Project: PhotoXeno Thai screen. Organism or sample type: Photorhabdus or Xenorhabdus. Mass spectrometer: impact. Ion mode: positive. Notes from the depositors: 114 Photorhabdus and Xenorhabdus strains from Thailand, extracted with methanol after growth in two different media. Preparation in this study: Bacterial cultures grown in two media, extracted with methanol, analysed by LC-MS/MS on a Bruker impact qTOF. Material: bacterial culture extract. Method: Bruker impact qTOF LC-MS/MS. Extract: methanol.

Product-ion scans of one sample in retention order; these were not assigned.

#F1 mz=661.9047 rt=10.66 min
m=239.1393;h=10000
m=338.2071;h=8486
m=168.1022;h=6836
m=310.2124;h=5420
m=451.2900;h=2859
m=140.1067;h=2822
m=661.9056;h=2231
m=339.2108;h=1584
m=240.1433;h=1328
m=169.1049;h=1094
m=311.2110;h=1053
m=657.9239;h=670
m=211.1434;h=646
m=504.3452;h=634
m=658.4254;h=604
m=452.2995;h=461
m=286.1753;h=443
m=357.2102;h=407

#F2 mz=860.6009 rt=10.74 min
m=504.3404;h=10000
m=505.3425;h=2744
m=679.9030;h=1580
m=680.4072;h=1337
m=506.3431;h=446

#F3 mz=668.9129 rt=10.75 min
m=168.1019;h=10000
m=239.1392;h=9473
m=140.1064;h=4946
m=338.2073;h=4331
m=310.2132;h=1980
m=169.1041;h=1237
m=240.1431;h=1113
m=451.2913;h=578
m=668.9094;h=538
m=211.1451;h=460
m=339.2118;h=439
m=549.8475;h=399
m=141.1076;h=367
m=311.2151;h=364
m=504.3347;h=312

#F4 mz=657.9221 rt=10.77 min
m=239.1390;h=10000
m=338.2073;h=8643
m=168.1020;h=6284
m=310.2128;h=3257
m=451.2914;h=3142
m=140.1062;h=2788
m=657.9222;h=2522
m=339.2097;h=1614
m=240.1420;h=1362
m=286.1759;h=853
m=452.2929;h=760
m=169.1059;h=667
m=211.1450;h=658
m=357.2126;h=624
m=622.4062;h=554
m=311.2135;h=533
m=569.3661;h=427
m=564.3743;h=398

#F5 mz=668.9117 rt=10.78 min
m=239.1391;h=10000
m=338.2069;h=8047
m=168.1020;h=6201
m=310.2118;h=3530
m=668.9136;h=2856
m=140.1051;h=2021
m=240.1422;h=1772
m=451.2923;h=1675
m=339.2088;h=1558
m=211.1442;h=923
m=500.3139;h=845
m=311.2168;h=762
m=549.8533;h=757
m=452.2954;h=591
m=500.8208;h=400
m=550.3469;h=391
m=169.1041;h=371
m=564.3783;h=322

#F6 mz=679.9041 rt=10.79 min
m=679.9051;h=10000
m=676.8976;h=3186
m=677.3939;h=2708
m=168.1031;h=1176
m=677.9021;h=1122
m=140.1044;h=969
m=630.8751;h=811
m=630.3689;h=751
m=309.1621;h=484
m=239.1382;h=341
m=631.3832;h=321
m=538.3220;h=316
m=175.0324;h=287
m=543.3607;h=267
m=434.2421;h=262
m=436.2646;h=247
m=669.9371;h=232
m=144.0791;h=227

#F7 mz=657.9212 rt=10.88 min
m=239.1392;h=10000
m=338.2078;h=7739
m=168.1020;h=5635
m=310.2128;h=3792
m=140.1063;h=2413
m=451.2915;h=2366
m=657.9253;h=2119
m=339.2106;h=1787
m=240.1421;h=1375
m=286.1767;h=888
m=211.1444;h=657
m=452.2943;h=645
m=169.1044;h=576
m=311.2153;h=554
m=538.8584;h=369
m=504.3423;h=358
m=357.2126;h=357
m=569.3654;h=334

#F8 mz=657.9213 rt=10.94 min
m=239.1389;h=10000
m=338.2075;h=8418
m=168.1019;h=6504
m=310.2122;h=3699
m=451.2911;h=2642
m=657.9227;h=2424
m=140.1063;h=2141
m=240.1421;h=1559
m=339.2104;h=1508
m=286.1758;h=781
m=311.2150;h=625
m=169.1042;h=618
m=452.2938;h=600
m=211.1440;h=570
m=357.2137;h=436
m=215.1386;h=341
m=564.3755;h=316

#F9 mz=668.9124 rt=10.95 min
m=239.1389;h=10000
m=338.2074;h=8115
m=168.1020;h=7129
m=310.2124;h=3376
m=668.9130;h=3345
m=140.1060;h=3003
m=451.2922;h=2522
m=240.1413;h=1539
m=339.2103;h=1448
m=169.1045;h=759
m=452.2953;h=715
m=311.2148;h=666
m=549.8504;h=646
m=500.3164;h=560
m=211.1441;h=543
m=500.8184;h=446
m=550.3507;h=415

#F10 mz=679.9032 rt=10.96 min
m=679.9059;h=10000
m=676.8986;h=3262
m=677.3990;h=2153
m=677.8995;h=931
m=678.3989;h=378
m=168.1021;h=254
m=630.3726;h=240
m=239.1400;h=180
m=630.8752;h=167
m=627.3635;h=163
m=140.1062;h=121
m=338.2069;h=116
m=309.1623;h=106

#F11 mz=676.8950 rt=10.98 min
m=676.8988;h=10000
m=168.1007;h=671
m=338.2077;h=643
m=239.1384;h=586
m=630.8729;h=382
m=630.3694;h=355
m=627.3667;h=307
m=504.3394;h=298
m=140.1032;h=280
m=310.2090;h=247
m=627.8668;h=244
m=631.3721;h=210
m=669.9073;h=174
m=520.3193;h=159
m=520.8040;h=159
m=558.3389;h=141
m=339.2130;h=138
m=543.8302;h=126

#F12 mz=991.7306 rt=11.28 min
m=496.3741;h=10000
m=468.3796;h=5635
m=497.3765;h=2974
m=231.1705;h=2218
m=469.3820;h=1746
m=397.3079;h=1547
m=284.2237;h=1306
m=266.2130;h=959
m=217.1554;h=926
m=280.2246;h=915
m=355.2946;h=795
m=253.2269;h=637
m=238.2160;h=615
m=518.3570;h=604
m=398.3081;h=533
m=383.2887;h=508
m=256.2262;h=467
m=498.3760;h=443

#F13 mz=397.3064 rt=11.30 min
m=155.0417;h=10000
m=393.2725;h=8379
m=394.2744;h=4448
m=144.0802;h=1761
m=138.0145;h=1361
m=376.2450;h=1014
m=156.0441;h=839
m=395.2740;h=717
m=377.2474;h=693
m=95.0840;h=559
m=383.2207;h=516

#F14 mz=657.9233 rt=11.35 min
m=239.1389;h=10000
m=338.2085;h=9810
m=168.1027;h=5518
m=310.2128;h=5405
m=657.9254;h=3645
m=140.1056;h=3364
m=451.2918;h=3352
m=240.1423;h=2363
m=339.2106;h=2183
m=518.3585;h=1238
m=286.1772;h=1094
m=169.1042;h=964
m=175.0341;h=728
m=655.3806;h=721
m=311.2150;h=709
m=470.2963;h=665
m=566.3592;h=640
m=452.2951;h=616

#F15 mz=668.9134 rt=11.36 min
m=239.1393;h=10000
m=338.2079;h=8901
m=253.1543;h=6963
m=168.1018;h=6812
m=182.1176;h=6323
m=352.2230;h=5337
m=310.2116;h=3867
m=140.1074;h=3428
m=451.2906;h=3213
m=664.9315;h=2998
m=665.4338;h=2443
m=240.1415;h=2379
m=353.2264;h=2076
m=665.9324;h=2029
m=339.2103;h=1981
m=324.2289;h=1925
m=465.3065;h=1925
m=154.1231;h=1814

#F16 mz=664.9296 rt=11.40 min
m=239.1393;h=10000
m=338.2069;h=8877
m=168.1022;h=7222
m=253.1543;h=6602
m=664.9312;h=5405
m=182.1174;h=5176
m=352.2237;h=4890
m=310.2127;h=3882
m=140.1060;h=3159
m=451.2901;h=2422
m=240.1415;h=2072
m=324.2285;h=2039
m=465.3072;h=1814
m=154.1212;h=1317
m=339.2106;h=1267
m=357.2133;h=1029
m=286.1766;h=1006
m=353.2256;h=840

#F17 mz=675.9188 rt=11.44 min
m=239.1386;h=10000
m=338.2081;h=7261
m=168.1021;h=6201
m=675.9211;h=4067
m=310.2126;h=3274
m=253.1544;h=3230
m=140.1067;h=2871
m=451.2919;h=2422
m=352.2241;h=1866
m=182.1173;h=1782
m=339.2133;h=1755
m=211.1451;h=1301
m=169.1057;h=1076
m=507.3240;h=1072
m=240.1410;h=1010
m=452.2935;h=895
m=154.1231;h=776
m=324.2302;h=710

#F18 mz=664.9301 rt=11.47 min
m=239.1391;h=10000
m=338.2071;h=9292
m=168.1018;h=6675
m=310.2122;h=4197
m=664.9322;h=3672
m=140.1058;h=2542
m=451.2929;h=2484
m=339.2105;h=2078
m=182.1178;h=1982
m=253.1535;h=1873
m=352.2239;h=1440
m=240.1411;h=1194
m=286.1770;h=931
m=452.2917;h=851
m=324.2272;h=715
m=311.2155;h=673
m=169.1042;h=612
m=211.1434;h=522

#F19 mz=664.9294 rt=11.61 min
m=239.1390;h=10000
m=338.2076;h=7954
m=168.1021;h=6548
m=310.2130;h=3303
m=451.2917;h=2776
m=140.1066;h=2686
m=664.9315;h=2175
m=339.2097;h=1742
m=240.1415;h=1562
m=286.1768;h=850
m=311.2156;h=805
m=452.2969;h=657
m=532.3720;h=600
m=211.1443;h=577
m=169.1051;h=574
m=357.2125;h=448
m=215.1394;h=410
m=545.8654;h=379

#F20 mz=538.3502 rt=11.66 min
m=534.3779;h=10000
m=538.3507;h=3621
m=535.3801;h=2856
m=238.2165;h=909
m=266.2119;h=836
m=245.1859;h=596
m=421.2940;h=542
m=533.3737;h=417
m=536.3828;h=370
m=153.1265;h=337
m=420.2890;h=305

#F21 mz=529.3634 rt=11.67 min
m=419.2875;h=10000
m=306.2036;h=2563
m=420.2911;h=1949
m=433.3034;h=1156
m=154.0832;h=1065
m=373.2824;h=991
m=529.3633;h=423
m=307.2068;h=417
m=482.3946;h=373

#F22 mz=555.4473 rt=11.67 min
m=482.3955;h=10000
m=284.2222;h=5742
m=245.1860;h=5127
m=238.2174;h=4929
m=510.3904;h=4412
m=397.3063;h=4199
m=266.2117;h=3799
m=483.3992;h=3486
m=154.1587;h=3123
m=256.2275;h=2761
m=153.1261;h=2749
m=199.1801;h=2294
m=267.2437;h=2264
m=369.3111;h=2264
m=200.1642;h=1772
m=313.2496;h=1543
m=511.3915;h=1501
m=398.3098;h=1289

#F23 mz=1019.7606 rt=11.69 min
m=510.3897;h=10000
m=482.3946;h=5381
m=245.1861;h=3064
m=511.3931;h=3015
m=397.3060;h=2698
m=483.3981;h=1680
m=284.2222;h=1646
m=266.2117;h=1519
m=238.2169;h=935
m=398.3095;h=705
m=369.3106;h=643
m=512.3953;h=558
m=267.2431;h=533
m=256.2270;h=487
m=246.1894;h=382
m=295.2384;h=371
m=285.2243;h=307

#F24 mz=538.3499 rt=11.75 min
m=534.3776;h=10000
m=535.3795;h=2881
m=421.2922;h=1478
m=420.2899;h=930
m=307.2086;h=856
m=422.2954;h=631
m=536.3813;h=565
m=534.4384;h=540
m=175.0360;h=465
m=238.2181;h=449
m=533.3758;h=449
m=402.2780;h=440
m=154.0818;h=415
m=308.2130;h=407
m=266.2122;h=382
m=367.6776;h=357
m=419.2861;h=332
m=353.2782;h=324

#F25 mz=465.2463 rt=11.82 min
m=465.2452;h=10000
m=337.1614;h=3269
m=368.3517;h=1775
m=175.0338;h=1554
m=223.0929;h=1236
m=237.1077;h=1126
m=133.0853;h=930
m=351.1797;h=833
m=251.1238;h=783
m=311.2950;h=734
m=338.1693;h=698
m=385.2924;h=685
m=328.3201;h=649
m=166.0903;h=637
m=102.0887;h=587
m=265.1421;h=587
m=369.3517;h=551
m=240.1567;h=526

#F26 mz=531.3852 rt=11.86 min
m=531.3867;h=10000
m=419.2878;h=947
m=420.2928;h=363
m=306.2057;h=309
m=433.3031;h=307
m=373.2826;h=167
m=175.0337;h=149
m=320.2195;h=108
m=154.0842;h=95
m=288.1937;h=90
m=421.3011;h=77
m=177.1091;h=76
m=434.3055;h=76
m=307.2057;h=64
m=422.2947;h=62
m=414.9756;h=59
m=144.9327;h=57
m=397.2340;h=57

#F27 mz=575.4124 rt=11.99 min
m=575.4132;h=10000
m=467.2881;h=586
m=354.2038;h=201
m=421.2781;h=88
m=107.9652;h=51
m=347.2354;h=51

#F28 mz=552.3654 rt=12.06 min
m=548.3936;h=10000
m=549.3958;h=3208
m=552.3649;h=2659
m=280.2259;h=718
m=252.2317;h=609
m=435.3090;h=527
m=547.3881;h=405
m=245.1866;h=388
m=550.4007;h=367

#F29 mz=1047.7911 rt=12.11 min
m=524.4043;h=10000
m=546.3918;h=5029
m=496.4119;h=4575
m=245.1839;h=3081
m=525.4117;h=2325
m=298.2381;h=1891
m=411.3191;h=1758
m=497.4063;h=1493
m=412.3238;h=1342
m=383.3127;h=1096
m=526.4071;h=1096
m=280.2250;h=1002
m=411.3426;h=889
m=498.4132;h=889
m=299.2396;h=832
m=810.3809;h=756
m=580.3249;h=718
m=246.1908;h=699

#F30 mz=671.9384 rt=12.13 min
m=182.1170;h=10000
m=253.1548;h=9028
m=352.2244;h=5737
m=154.1216;h=3633
m=324.2283;h=2646
m=168.1021;h=1310
m=286.1755;h=1039
m=465.3063;h=1006
m=183.1206;h=992
m=254.1595;h=947
m=546.3869;h=900
m=310.2151;h=861
m=357.2099;h=754
m=353.2228;h=695
m=143.0799;h=682
m=169.0952;h=642
m=338.2062;h=635
m=239.1378;h=616

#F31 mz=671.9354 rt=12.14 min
m=182.1172;h=10000
m=253.1541;h=8457
m=352.2234;h=4722
m=154.1219;h=3081
m=324.2290;h=2250
m=254.1580;h=1469
m=465.3061;h=1213
m=239.1388;h=1121
m=353.2270;h=1069
m=296.1967;h=1003
m=286.1749;h=951
m=325.2301;h=885
m=215.1391;h=780
m=168.1021;h=669
m=143.0813;h=656
m=183.1199;h=643
m=409.2831;h=610
m=199.1786;h=577

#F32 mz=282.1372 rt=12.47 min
m=252.1265;h=10000
m=222.1154;h=8589
m=214.0996;h=3142
m=207.0918;h=3105
m=215.1065;h=2993
m=231.1216;h=2467
m=229.1224;h=2397
m=208.0991;h=2028
m=223.1195;h=1658
m=243.1202;h=1447
m=206.0850;h=1204
m=200.0833;h=1166
m=201.0913;h=861
m=253.1292;h=830
m=209.1082;h=828
m=221.1077;h=759
m=192.0933;h=687
m=180.0802;h=667

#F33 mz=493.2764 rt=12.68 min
m=493.2770;h=10000
m=365.1937;h=2274
m=237.1107;h=1501
m=279.1570;h=940
m=407.2402;h=568
m=366.1928;h=335
m=151.0729;h=285
m=175.0357;h=168
m=393.0360;h=152
m=489.3637;h=152
m=408.3448;h=149
m=365.7996;h=143
m=280.1615;h=140
m=238.1137;h=133
m=100.1103;h=127
m=490.3329;h=121
m=295.9647;h=109
m=323.9235;h=109

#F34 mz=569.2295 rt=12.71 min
m=569.2299;h=10000
m=175.0333;h=437
m=184.8913;h=330
m=134.0921;h=289
m=111.1149;h=269
m=423.2378;h=269
m=226.9485;h=262
m=144.0617;h=249
m=281.1888;h=229
m=367.8850;h=209
m=343.2112;h=202
m=95.0478;h=188
m=153.0974;h=188
m=489.2139;h=182
m=565.2769;h=175
m=95.0852;h=168
m=151.0345;h=168
m=429.3141;h=168

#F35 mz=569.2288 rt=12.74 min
m=569.2298;h=10000
m=226.9518;h=374
m=101.0005;h=307
m=175.0304;h=300
m=142.0347;h=285
m=177.1142;h=262
m=131.0479;h=247
m=120.9963;h=240
m=107.9641;h=225
m=297.8798;h=217
m=383.8017;h=217
m=133.0860;h=195
m=308.2710;h=187
m=371.2235;h=187
m=462.7766;h=187
m=144.0617;h=180
m=311.9621;h=180
m=453.0236;h=180

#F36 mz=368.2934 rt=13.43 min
m=368.2941;h=10000
m=101.0586;h=1761
m=111.0423;h=1190
m=365.3014;h=1030
m=184.8910;h=1007
m=129.1012;h=984
m=199.1441;h=938
m=158.9615;h=824
m=129.0549;h=801
m=175.0350;h=709
m=185.8674;h=687
m=185.8880;h=687
m=180.9634;h=663
m=105.0710;h=641
m=107.9695;h=618
m=282.1025;h=595
m=309.2406;h=595
m=132.1007;h=549

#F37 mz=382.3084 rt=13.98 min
m=382.3091;h=10000
m=175.0350;h=5806
m=379.3194;h=3096
m=184.8881;h=2866
m=380.3238;h=2346
m=379.2553;h=1019
m=107.9643;h=884
m=174.9406;h=692
m=323.2400;h=673
m=106.9498;h=654
m=123.0373;h=654
m=158.9620;h=635
m=195.1064;h=615
m=176.0395;h=577
m=115.9628;h=558
m=123.0767;h=519
m=268.2052;h=519
m=168.1430;h=481

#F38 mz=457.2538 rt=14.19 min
m=147.1163;h=10000
m=434.2501;h=9844
m=134.0271;h=7583
m=434.7513;h=4971
m=344.1410;h=4336
m=400.2015;h=4238
m=306.1240;h=3386
m=457.2559;h=3367
m=288.0811;h=2751
m=362.1869;h=2673
m=175.0349;h=2435
m=435.2491;h=1821
m=104.9797;h=1624
m=184.8874;h=1604
m=435.7510;h=1604
m=455.2707;h=1327
m=401.2087;h=1248
m=345.1438;h=1208

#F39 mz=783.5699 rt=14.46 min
m=393.2971;h=10000
m=413.2661;h=5352
m=394.3005;h=2131
m=414.2698;h=1282
m=301.1411;h=432

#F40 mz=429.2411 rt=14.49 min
m=158.9648;h=10000
m=226.9514;h=4370
m=427.2450;h=1954
m=393.2962;h=1617
m=427.2747;h=1177
m=175.0346;h=1155
m=315.1207;h=1093
m=189.0151;h=1050
m=426.3124;h=1030
m=425.3949;h=883
m=427.3230;h=756
m=302.1485;h=735
m=205.0175;h=714
m=427.3004;h=693
m=311.2934;h=630
m=268.8461;h=525
m=95.0855;h=504
m=109.0637;h=504
